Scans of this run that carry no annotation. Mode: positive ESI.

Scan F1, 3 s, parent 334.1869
97.0607: 47%
99.0511: 19%
101.0487: 41%
113.0669: 26%
115.1395: 25%
131.1097: 17%
141.1283: 21%
149.0917: 19%
167.1376: 26%
169.0788: 36%
171.1572: 36%
299.1112: 23%
316.3059: 28%
317.2152: 100%

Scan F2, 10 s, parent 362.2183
99.1097: 9%
101.1385: 6%
109.0990: 5%
123.1376: 8%
157.1509: 7%
260.1373: 5%
285.2123: 7%
299.1956: 7%
302.1623: 8%
303.1068: 5%
320.1848: 5%
327.2398: 14%
344.2571: 16%
345.1687: 100%

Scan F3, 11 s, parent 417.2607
123.1082: 8%
181.1761: 10%
197.1444: 8%
297.2149: 10%
329.1758: 20%
333.0387: 11%
343.0749: 12%
357.1034: 37%
359.1710: 19%
360.9784: 24%
373.0495: 19%
381.2048: 10%
399.1818: 100%
400.1997: 54%

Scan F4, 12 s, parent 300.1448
185.1761: 2%
199.2247: 3%
212.2202: 4%
223.0992: 2%
226.1878: 4%
241.1016: 13%
254.2984: 3%
255.1878: 4%
264.0329: 3%
265.0097: 4%
272.2003: 3%
281.0984: 2%
282.2911: 48%
283.1906: 100%

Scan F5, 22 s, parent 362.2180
99.0448: 14%
101.0607: 6%
115.1346: 9%
123.1210: 7%
157.0752: 13%
275.2706: 6%
285.2767: 9%
299.1765: 9%
302.1997: 9%
316.0459: 6%
320.3625: 6%
327.2203: 14%
344.1938: 30%
345.1606: 100%

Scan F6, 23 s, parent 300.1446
193.2466: 3%
205.0867: 4%
215.1168: 4%
237.2386: 11%
240.2613: 9%
241.0849: 7%
249.1978: 4%
255.2619: 5%
257.1681: 4%
258.2345: 3%
264.1282: 9%
265.3196: 5%
282.1674: 42%
283.1482: 100%

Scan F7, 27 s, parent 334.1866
97.1119: 48%
101.0973: 45%
109.1172: 32%
111.0200: 20%
113.0834: 44%
115.1026: 43%
149.1461: 26%
157.0039: 28%
167.1423: 27%
169.1095: 33%
171.1505: 44%
299.0839: 30%
316.1817: 42%
317.1871: 100%

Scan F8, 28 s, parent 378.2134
97.0649: 100%
99.0437: 79%
107.9039: 29%
108.0420: 25%
111.0795: 29%
112.9385: 27%
115.0751: 41%
142.0997: 36%
217.0633: 33%
220.8708: 33%
357.0946: 30%
360.1136: 52%

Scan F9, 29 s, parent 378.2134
99.1185: 28%
101.1211: 27%
115.0890: 47%
123.0756: 32%
157.0506: 38%
182.9363: 17%
318.2056: 17%
320.1718: 21%
333.0016: 26%
334.1759: 16%
337.1732: 27%
343.2421: 56%
360.2409: 100%
361.1397: 100%

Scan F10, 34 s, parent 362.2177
101.1074: 8%
111.1267: 7%
113.0628: 8%
115.1297: 7%
131.1194: 5%
141.1823: 8%
157.1750: 12%
169.1629: 6%
299.2014: 13%
302.2124: 6%
303.1992: 6%
327.2501: 28%
345.1852: 100%
362.2211: 27%

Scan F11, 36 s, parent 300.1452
155.1790: 4%
170.1244: 3%
223.1978: 4%
225.0889: 4%
226.1956: 4%
234.1693: 4%
236.9158: 9%
239.0837: 6%
241.2087: 12%
254.2239: 7%
264.0979: 5%
265.2326: 6%
282.1360: 46%
283.2056: 100%

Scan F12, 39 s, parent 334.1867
101.1203: 37%
109.1265: 27%
111.0694: 16%
113.0370: 28%
115.0135: 30%
123.1297: 17%
141.1853: 16%
149.0642: 23%
157.0825: 17%
169.1655: 30%
171.0752: 48%
299.1992: 26%
316.3332: 34%
317.1387: 100%

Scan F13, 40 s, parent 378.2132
96.9489: 41%
97.0647: 58%
99.0439: 100%
115.0753: 78%
123.0813: 62%
148.9496: 39%
191.8672: 40%
360.2819: 54%

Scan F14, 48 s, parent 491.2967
361.0413: 9%
371.0597: 12%
393.3731: 9%
403.1809: 20%
406.0540: 9%
413.3509: 8%
415.3516: 8%
431.2645: 26%
433.2823: 28%
447.2574: 15%
455.3065: 13%
473.2863: 100%
474.2339: 45%
482.8669: 31%

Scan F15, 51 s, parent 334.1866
99.0923: 24%
101.0816: 43%
108.9950: 27%
111.1095: 22%
113.0558: 37%
115.0286: 38%
123.1161: 20%
141.1068: 18%
149.0289: 27%
167.1526: 18%
169.1216: 45%
171.1367: 54%
299.1050: 21%
317.1794: 100%

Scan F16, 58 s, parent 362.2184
99.0486: 13%
101.1255: 7%
113.1127: 10%
123.1431: 8%
157.1530: 12%
285.1955: 8%
299.1326: 8%
302.0801: 11%
303.0204: 6%
317.3093: 7%
319.2793: 7%
327.1919: 21%
344.2362: 36%
345.1482: 100%

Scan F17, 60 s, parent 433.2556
85.1145: 57%
127.0777: 78%
141.1340: 89%
149.0681: 20%
275.0961: 100%
289.0886: 98%
293.1452: 29%
307.2855: 18%
321.0238: 14%
322.9530: 12%
345.1676: 15%
373.1483: 20%
415.2422: 74%
416.2659: 62%

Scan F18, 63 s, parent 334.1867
97.0743: 35%
101.0856: 37%
109.0135: 22%
111.0312: 15%
113.1546: 23%
115.0522: 27%
149.0861: 27%
157.1614: 15%
167.1661: 20%
169.1256: 27%
171.0418: 37%
299.1865: 19%
316.2144: 28%
317.2303: 100%

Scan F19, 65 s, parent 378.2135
99.1321: 33%
111.0913: 16%
113.0554: 28%
123.1591: 15%
125.0831: 10%
141.1519: 28%
157.1414: 22%
248.1326: 13%
301.3057: 11%
318.3176: 16%
320.2493: 11%
343.2516: 10%
360.2895: 100%
361.2506: 79%

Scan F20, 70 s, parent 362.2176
97.1013: 8%
99.0527: 24%
113.0748: 11%
115.1240: 10%
123.1130: 8%
157.0428: 16%
215.1214: 7%
285.2442: 10%
299.0611: 15%
302.2090: 11%
303.1671: 16%
327.2083: 20%
344.2577: 36%
345.2046: 100%

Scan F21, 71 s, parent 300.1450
123.1428: 2%
139.0623: 2%
168.1334: 3%
199.2299: 4%
212.1867: 3%
239.8857: 3%
241.1144: 9%
252.1607: 2%
254.1944: 6%
257.0085: 5%
264.2405: 5%
265.2204: 8%
282.1530: 32%
283.2252: 100%

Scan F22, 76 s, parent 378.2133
97.0647: 61%
99.0440: 76%
101.0600: 49%
105.9674: 33%
115.0753: 49%
123.0805: 39%
141.0913: 48%
142.0997: 43%
152.9535: 34%
224.2837: 34%
284.1655: 35%
326.9980: 33%
360.1125: 100%
360.2010: 52%

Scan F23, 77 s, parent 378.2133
97.0659: 42%
101.0879: 22%
111.1326: 29%
113.1183: 26%
115.0702: 28%
123.1515: 28%
157.1569: 26%
315.1541: 41%
318.1399: 32%
321.1134: 21%
333.8443: 21%
343.1828: 24%
360.2786: 100%
361.2342: 93%

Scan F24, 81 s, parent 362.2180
97.1125: 12%
99.0436: 10%
113.0535: 11%
123.0917: 8%
157.1282: 8%
232.2572: 7%
275.2479: 9%
299.2453: 8%
302.0498: 13%
304.2744: 6%
317.2256: 8%
327.2426: 14%
344.3164: 24%
345.1848: 100%

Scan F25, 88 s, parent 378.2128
97.1090: 16%
99.1271: 31%
111.0412: 23%
113.1313: 20%
139.1714: 13%
141.0588: 23%
248.2970: 22%
315.0389: 22%
318.1789: 15%
320.1032: 15%
335.0307: 14%
343.1848: 23%
360.2385: 100%
361.1798: 75%

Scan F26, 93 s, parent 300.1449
123.0627: 3%
140.1208: 5%
169.1853: 3%
215.1551: 3%
226.1508: 3%
237.1248: 4%
240.2646: 5%
244.2415: 4%
254.1695: 13%
258.0661: 3%
259.0201: 3%
282.2900: 31%
283.1926: 100%
283.8147: 5%

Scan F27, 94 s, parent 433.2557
127.0813: 74%
149.0974: 21%
275.2423: 91%
289.2680: 100%
293.2480: 35%
307.2159: 22%
321.0305: 18%
322.8967: 14%
345.2657: 15%
373.2597: 12%
387.3417: 15%
389.2332: 17%
415.4147: 74%
416.2575: 48%

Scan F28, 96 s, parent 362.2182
97.1333: 8%
101.0677: 6%
111.1227: 6%
113.1185: 8%
122.9516: 8%
141.1141: 4%
157.1855: 10%
277.0769: 4%
280.9165: 8%
302.2371: 5%
327.1532: 17%
343.2514: 5%
344.1523: 19%
345.1536: 100%

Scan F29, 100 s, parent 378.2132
97.1229: 73%
99.0082: 54%
101.0279: 32%
113.1130: 41%
123.1333: 61%
141.1671: 29%
293.0273: 25%
297.0553: 26%
315.0161: 27%
318.1377: 74%
319.2057: 44%
333.9851: 34%
343.1974: 50%
361.2502: 100%

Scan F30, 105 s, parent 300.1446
113.0731: 3%
176.1656: 3%
237.1552: 6%
239.9575: 8%
240.8269: 3%
255.1855: 7%
257.2114: 3%
258.0566: 3%
264.1755: 3%
265.2211: 6%
268.2971: 3%
268.9863: 3%
282.2076: 41%
283.1303: 100%

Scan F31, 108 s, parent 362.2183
97.1324: 9%
99.0555: 13%
101.1039: 5%
112.9846: 9%
140.9018: 6%
157.1516: 11%
277.0656: 5%
285.0432: 8%
303.0444: 6%
305.2787: 5%
318.8495: 5%
327.1790: 15%
344.3383: 25%
345.2303: 100%

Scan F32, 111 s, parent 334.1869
97.0566: 27%
99.1134: 29%
109.1062: 12%
113.0736: 27%
115.1414: 28%
123.1578: 15%
157.0775: 21%
167.0935: 18%
169.1722: 25%
171.0858: 32%
257.1549: 15%
299.2423: 26%
316.2809: 29%
317.1679: 100%

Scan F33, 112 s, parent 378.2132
97.1185: 17%
99.1090: 23%
101.0267: 16%
111.1479: 15%
157.1478: 19%
248.1747: 19%
318.1232: 21%
319.1827: 12%
342.0166: 13%
343.2323: 18%
359.6716: 13%
360.3090: 57%
361.1339: 69%
378.2156: 100%

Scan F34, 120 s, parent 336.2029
97.0752: 13%
123.1108: 23%
138.0640: 11%
157.1292: 14%
169.0423: 11%
251.0804: 17%
261.1383: 11%
277.1151: 15%
290.2870: 13%
300.3441: 11%
301.2213: 24%
318.2331: 91%
319.1928: 100%
336.1978: 73%

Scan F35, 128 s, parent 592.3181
191.0624: 2%
235.0966: 5%
279.1445: 4%
323.1627: 5%
367.1429: 4%
411.2661: 2%
455.1993: 1%
473.2740: 3%
529.2800: 15%
557.3132: 7%
574.4628: 9%
575.3237: 100%
583.0918: 11%
583.9374: 2%

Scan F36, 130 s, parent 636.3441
191.0557: 3%
235.0767: 4%
279.1221: 3%
323.1025: 4%
367.1379: 4%
411.1774: 2%
455.2893: 2%
499.2812: 1%
517.2653: 3%
543.3223: 1%
573.2726: 11%
601.2755: 19%
619.2797: 100%
627.6074: 4%

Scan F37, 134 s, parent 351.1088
171.1175: 100%
190.1946: 8%
218.1446: 42%
219.2245: 42%
291.2128: 7%
293.0641: 54%
297.1271: 9%
300.1413: 9%
304.2845: 9%
305.3464: 11%
308.1961: 21%
332.2779: 26%
333.1759: 33%
341.8823: 21%

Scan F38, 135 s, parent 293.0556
167.0717: 1%
197.0600: 42%
215.0435: 99%
229.0587: 1%
243.0552: 13%
261.0047: 100%
275.0060: 60%

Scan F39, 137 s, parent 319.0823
89.1034: 39%
123.1434: 21%
133.1198: 54%
157.0740: 18%
177.1974: 100%
178.1045: 18%
199.0657: 76%
222.2806: 52%
259.1590: 22%
273.2528: 15%
291.3199: 20%
301.2686: 70%
302.1054: 36%
310.3803: 49%

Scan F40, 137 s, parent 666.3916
177.1907: 1%
323.2027: 1%
367.2922: 1%
455.2359: 1%
543.3896: 1%
561.3696: 1%
603.4363: 1%
631.4277: 13%
648.8188: 7%
649.4541: 100%
657.6711: 14%

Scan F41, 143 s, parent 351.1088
131.1706: 10%
171.1703: 92%
210.1796: 34%
211.2637: 25%
218.1717: 100%
219.1740: 12%
267.2331: 16%
275.1190: 12%
293.1391: 45%
305.3044: 11%
308.3235: 22%
319.2798: 16%
332.3601: 34%
333.3545: 77%

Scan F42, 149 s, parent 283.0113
89.0501: 51%
133.0459: 100%
177.0714: 89%
179.1165: 2%
195.1141: 17%
205.0853: 2%
219.0973: 2%
221.1235: 10%
225.0882: 2%
226.1961: 2%
237.1377: 2%
239.1709: 11%
251.2185: 2%
265.2664: 11%

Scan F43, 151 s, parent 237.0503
119.0655: 13%
121.1074: 1%
141.1100: 2%
149.0632: 3%
162.1341: 2%
163.1437: 16%
179.2126: 7%
193.1554: 2%
200.1302: 1%
201.0982: 2%
205.0981: 100%
205.9040: 1%
219.1125: 32%
220.0414: 3%

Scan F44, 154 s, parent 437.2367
229.8688: 1%
251.7945: 1%
323.2345: 1%
349.2795: 1%
377.2687: 2%
405.2318: 1%
415.8750: 2%
419.3893: 1%
428.4789: 19%
429.3279: 1%
437.2420: 100%

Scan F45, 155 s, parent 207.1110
95.0669: 8%
117.1443: 10%
131.0547: 46%
132.0577: 9%
133.0957: 20%
135.1728: 25%
143.0724: 8%
145.0992: 6%
161.1230: 6%
164.1615: 64%
165.1028: 100%
175.1703: 11%
179.1848: 24%
189.2411: 97%

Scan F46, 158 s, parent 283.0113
133.0747: 100%
177.0867: 93%
179.2130: 2%
195.1921: 30%
197.0328: 2%
207.1840: 2%
213.1663: 2%
219.2264: 3%
221.2026: 8%
223.1223: 5%
239.1443: 16%
247.2110: 2%
251.2920: 2%
265.2489: 24%

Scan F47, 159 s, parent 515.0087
104.9924: 33%
186.9958: 100%
268.9992: 48%

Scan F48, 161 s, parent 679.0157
104.9923: 12%
186.9959: 49%
268.9992: 100%
351.0023: 2%

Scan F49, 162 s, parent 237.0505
87.1039: 3%
119.0576: 9%
123.1568: 4%
162.1932: 3%
163.1346: 31%
177.1560: 5%
179.1382: 7%
191.0500: 5%
192.0851: 3%
201.1570: 4%
204.1160: 4%
205.1388: 100%
218.1505: 2%
219.2227: 30%

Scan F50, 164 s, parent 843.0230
514.9503: 17%
596.9545: 5%
677.2646: 2%
678.9265: 100%
760.9081: 37%

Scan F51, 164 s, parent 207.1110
117.1341: 4%
121.1395: 16%
131.1246: 19%
135.0310: 2%
145.1802: 2%
147.1692: 5%
149.1459: 5%
151.0647: 3%
161.1593: 3%
163.1830: 4%
164.1749: 39%
165.2106: 55%
166.0200: 3%
207.1116: 100%

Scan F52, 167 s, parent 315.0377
105.0221: 8%
138.1207: 8%
156.0467: 7%
169.0218: 6%
170.0577: 5%
187.1512: 9%
213.2336: 8%
229.2201: 7%
233.1846: 12%
255.2241: 9%
269.2439: 9%
283.0042: 100%
297.1467: 18%
298.3102: 5%

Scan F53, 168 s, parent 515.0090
104.9924: 33%
128.9538: 3%
186.9959: 100%
268.9992: 45%

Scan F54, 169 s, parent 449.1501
128.9537: 2%
260.9934: 6%
337.0249: 37%
393.0877: 100%
449.1453: 18%

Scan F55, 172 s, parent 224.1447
136.1063: 3%
137.1126: 6%
163.0950: 11%
163.1174: 4%
164.1012: 33%
164.1234: 9%
165.1076: 11%
174.0858: 2%
205.1057: 34%
206.1118: 100%
207.1181: 33%

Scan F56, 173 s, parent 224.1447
205.1304: 36%
206.0958: 100%
207.0781: 34%

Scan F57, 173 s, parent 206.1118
131.1744: 1%
146.1407: 1%
148.0989: 4%
163.1180: 10%
164.1170: 100%
173.1708: 1%
174.0802: 3%
188.0991: 1%

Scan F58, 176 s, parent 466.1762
128.9542: 11%
162.1944: 5%
197.1902: 9%
198.0197: 5%
337.0258: 26%
344.2285: 5%
368.4559: 6%
390.2188: 8%
393.0870: 100%
402.0821: 6%
410.1190: 7%

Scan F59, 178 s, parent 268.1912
156.1901: 10%
170.1446: 11%
188.0840: 41%
191.1696: 14%
209.1485: 20%
210.1519: 21%
221.1802: 13%
225.1005: 9%
226.2045: 11%
232.1117: 9%
236.2531: 17%
240.2460: 14%
250.1624: 100%
251.1968: 42%

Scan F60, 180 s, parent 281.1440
148.1050: 1%
204.1595: 2%
205.1299: 19%
206.1425: 19%
220.1455: 10%
221.1609: 18%
235.2184: 1%
245.2071: 1%
248.1365: 50%
249.1328: 100%
262.1769: 1%
263.1804: 9%
264.2158: 1%

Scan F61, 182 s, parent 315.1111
153.1493: 6%
187.0924: 24%
209.1498: 10%
217.2226: 6%
227.1884: 10%
241.0829: 7%
255.2559: 28%
269.2369: 19%
273.1826: 15%
279.0862: 15%
283.1922: 23%
296.3634: 6%
297.1591: 100%
298.2832: 15%

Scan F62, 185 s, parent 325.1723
109.0683: 17%
137.1261: 5%
212.2272: 9%
225.2387: 5%
237.2433: 8%
254.2316: 10%
262.1389: 100%
265.2357: 11%
267.2435: 9%
279.2479: 9%
280.1286: 83%
289.2224: 7%
293.3073: 7%
307.2153: 60%

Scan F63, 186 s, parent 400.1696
269.1024: 14%
299.1473: 24%
300.1318: 28%
311.3188: 9%
315.1819: 9%
340.2437: 9%
352.2636: 33%
365.1898: 12%
368.3469: 11%
381.3553: 10%
382.2513: 27%
383.3077: 100%
391.2931: 14%
400.1748: 84%

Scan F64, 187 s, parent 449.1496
163.0161: 1%
260.9929: 9%
337.0245: 61%
393.0871: 100%
449.1476: 13%

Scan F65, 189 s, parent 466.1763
95.0850: 19%
108.0225: 22%
117.9204: 19%
133.0862: 65%
191.7871: 19%
197.1905: 31%
261.7050: 17%
265.8611: 17%
332.1378: 47%
361.0585: 17%
378.0963: 25%
388.1950: 50%
393.0881: 100%
434.1608: 78%

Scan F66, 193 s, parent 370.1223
156.1285: 7%
225.1267: 4%
281.1829: 5%
294.1408: 18%
295.2712: 4%
309.2634: 4%
310.1738: 4%
311.2908: 59%
312.2995: 34%
322.1683: 100%
335.2470: 4%
338.0571: 39%
352.2156: 16%
353.2172: 28%

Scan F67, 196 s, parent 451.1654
331.1624: 4%
339.1754: 1%
377.1957: 2%
387.2198: 52%
387.8909: 1%
391.1631: 4%
393.2838: 2%
394.1744: 2%
395.1150: 100%
405.3488: 1%
410.3043: 1%
433.1768: 54%
434.0423: 1%
442.1125: 1%

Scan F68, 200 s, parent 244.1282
102.0915: 3%
123.1173: 2%
168.0578: 2%
169.0613: 2%
170.0550: 100%
187.0723: 1%
188.0655: 37%
193.1390: 2%
244.1284: 27%

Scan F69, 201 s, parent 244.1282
102.1370: 2%
144.1884: 2%
167.1845: 2%
169.1080: 1%
170.1054: 23%
186.1112: 2%
187.1648: 3%
188.0960: 100%
189.0260: 1%
226.1797: 14%
227.2577: 5%

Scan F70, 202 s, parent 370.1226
156.1247: 8%
157.1674: 3%
294.0808: 12%
310.2438: 4%
311.1585: 5%
312.1882: 4%
322.1872: 100%
323.2211: 4%
334.0527: 3%
335.1828: 5%
338.1049: 37%
351.4059: 4%
352.2667: 11%
353.1867: 17%

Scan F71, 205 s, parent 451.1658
331.2178: 4%
377.0798: 2%
387.1934: 50%
391.1510: 3%
393.4324: 3%
395.1051: 100%
407.2668: 1%
410.1810: 1%
433.1724: 48%
434.2061: 1%
442.0404: 4%

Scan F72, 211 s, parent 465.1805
331.1430: 4%
377.1176: 3%
387.2282: 64%
405.2387: 2%
409.1231: 40%
409.7843: 1%
433.1562: 100%
433.7937: 3%
446.5264: 1%
447.2950: 4%
448.1405: 1%

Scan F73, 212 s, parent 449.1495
141.0995: 1%
371.1603: 1%
389.0809: 2%
392.2513: 2%
393.0660: 100%
393.9065: 1%
413.2383: 1%
417.1115: 2%
431.1433: 6%
432.1862: 2%
439.9983: 1%
440.8583: 10%

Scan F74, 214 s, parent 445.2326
307.2369: 3%
313.3327: 3%
315.1820: 3%
329.1905: 4%
371.4362: 4%
385.0887: 15%
387.1996: 4%
399.2649: 4%
409.3277: 4%
412.8639: 3%
427.2528: 70%
428.2912: 100%
429.1205: 19%
436.7054: 6%

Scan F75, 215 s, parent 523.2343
377.1860: 10%
415.1400: 23%
415.8094: 11%
444.3159: 17%
449.0725: 12%
463.2291: 38%
465.1732: 100%
479.0138: 17%
487.4549: 18%
504.2361: 13%
505.3019: 89%
506.3161: 13%
514.1700: 94%
515.0167: 22%

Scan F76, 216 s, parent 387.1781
97.0807: 1%
105.0746: 39%
109.1217: 1%
119.0381: 2%
127.0192: 7%
144.9970: 1%
203.0553: 1%
233.0562: 1%
245.0679: 1%
263.0520: 5%
265.0763: 3%
281.0738: 18%
331.1342: 100%
369.2079: 3%

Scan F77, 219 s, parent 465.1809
331.1024: 4%
377.0898: 3%
387.1497: 62%
387.7506: 2%
408.2542: 2%
409.1145: 44%
409.8527: 1%
433.1111: 100%
433.8503: 2%
447.2151: 1%
465.1769: 3%

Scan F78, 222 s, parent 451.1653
331.1185: 4%
377.1441: 2%
387.1495: 50%
391.0616: 2%
393.1921: 1%
395.0630: 100%
410.2126: 2%
415.1775: 1%
433.1265: 48%
434.1013: 2%
442.2078: 2%

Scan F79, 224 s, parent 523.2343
415.0561: 11%
435.4878: 6%
444.1052: 18%
449.2820: 3%
458.7781: 39%
463.2950: 13%
465.1590: 100%
466.1052: 5%
479.1122: 10%
487.4207: 4%
504.8065: 5%
505.4414: 9%
506.3049: 9%
514.7076: 48%

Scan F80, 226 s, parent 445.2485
271.1788: 2%
307.2246: 2%
315.2684: 2%
357.0620: 2%
385.1483: 6%
386.1160: 2%
387.1626: 3%
403.2141: 2%
408.8378: 2%
426.3461: 2%
427.3422: 61%
428.2940: 100%
429.0598: 11%
436.7190: 3%

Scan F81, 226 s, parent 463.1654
147.1172: 1%
275.0088: 17%
351.0402: 18%
407.1031: 100%
463.1681: 59%

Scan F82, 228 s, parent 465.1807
331.1331: 4%
377.0927: 2%
387.1851: 62%
387.8698: 1%
408.3337: 2%
409.1457: 32%
433.1758: 100%

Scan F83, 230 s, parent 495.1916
127.0158: 8%
179.0474: 9%
181.0266: 28%
195.0424: 24%
209.0580: 7%
227.0475: 5%
283.1102: 16%
313.1210: 49%
329.1161: 7%
369.1839: 84%
383.0666: 6%
415.1779: 6%
439.1293: 100%
495.1908: 73%

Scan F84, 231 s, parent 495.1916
195.0162: 1%
313.1472: 2%
369.1640: 14%
383.1079: 1%
385.1414: 2%
435.1877: 1%
439.0934: 100%
440.0781: 2%
463.1560: 2%
477.2586: 2%
485.9713: 1%
490.3715: 1%
495.1925: 37%

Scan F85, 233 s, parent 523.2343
393.1238: 7%
415.1409: 10%
444.0556: 18%
458.8297: 23%
463.1658: 22%
465.2038: 100%
470.9549: 5%
487.2985: 8%
492.8239: 7%
493.5805: 5%
505.3039: 24%
506.3485: 9%
514.2952: 41%
514.9332: 87%

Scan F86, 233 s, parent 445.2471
271.2463: 24%
307.2241: 5%
337.1368: 3%
363.2684: 5%
371.1977: 4%
387.3467: 3%
403.3219: 5%
404.3489: 5%
413.2426: 5%
427.2817: 52%
428.3423: 100%
429.2590: 19%
436.2118: 4%
436.9129: 3%

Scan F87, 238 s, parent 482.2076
283.1926: 5%
420.2143: 7%
422.1982: 5%
423.2403: 7%
424.2227: 4%
425.1877: 8%
426.2141: 4%
439.2632: 3%
440.2041: 22%
447.2496: 4%
463.5068: 3%
464.2809: 30%
465.2700: 100%
473.2865: 5%

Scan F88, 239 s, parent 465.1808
331.1326: 4%
369.2174: 1%
377.1463: 3%
387.1977: 64%
387.8172: 1%
408.2715: 2%
409.1318: 41%
433.1604: 100%
433.8522: 3%

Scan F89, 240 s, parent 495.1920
195.0289: 1%
313.1312: 2%
329.1492: 1%
369.2065: 14%
383.0957: 1%
385.2339: 3%
439.1567: 100%
439.8319: 3%
463.1656: 2%
477.3151: 2%

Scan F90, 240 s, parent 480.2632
133.0859: 11%
164.0479: 3%
177.1119: 4%
179.0465: 4%
180.0420: 9%
181.0262: 7%
194.0580: 4%
195.0426: 11%
283.1111: 4%
313.1204: 14%
369.1833: 43%
407.1036: 31%
424.1295: 57%
463.1660: 100%

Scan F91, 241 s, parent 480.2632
369.2315: 2%
400.2755: 8%
407.1944: 2%
408.8342: 3%
419.2957: 3%
420.2204: 2%
424.0998: 19%
425.1835: 4%
461.3967: 2%
462.5323: 8%
463.1750: 100%
464.1999: 4%
471.1697: 24%
471.9961: 25%

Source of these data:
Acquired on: LTQ Velos ETD
Run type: pooled QC
Method: lipidomics LC-MS/MS positive mode
Data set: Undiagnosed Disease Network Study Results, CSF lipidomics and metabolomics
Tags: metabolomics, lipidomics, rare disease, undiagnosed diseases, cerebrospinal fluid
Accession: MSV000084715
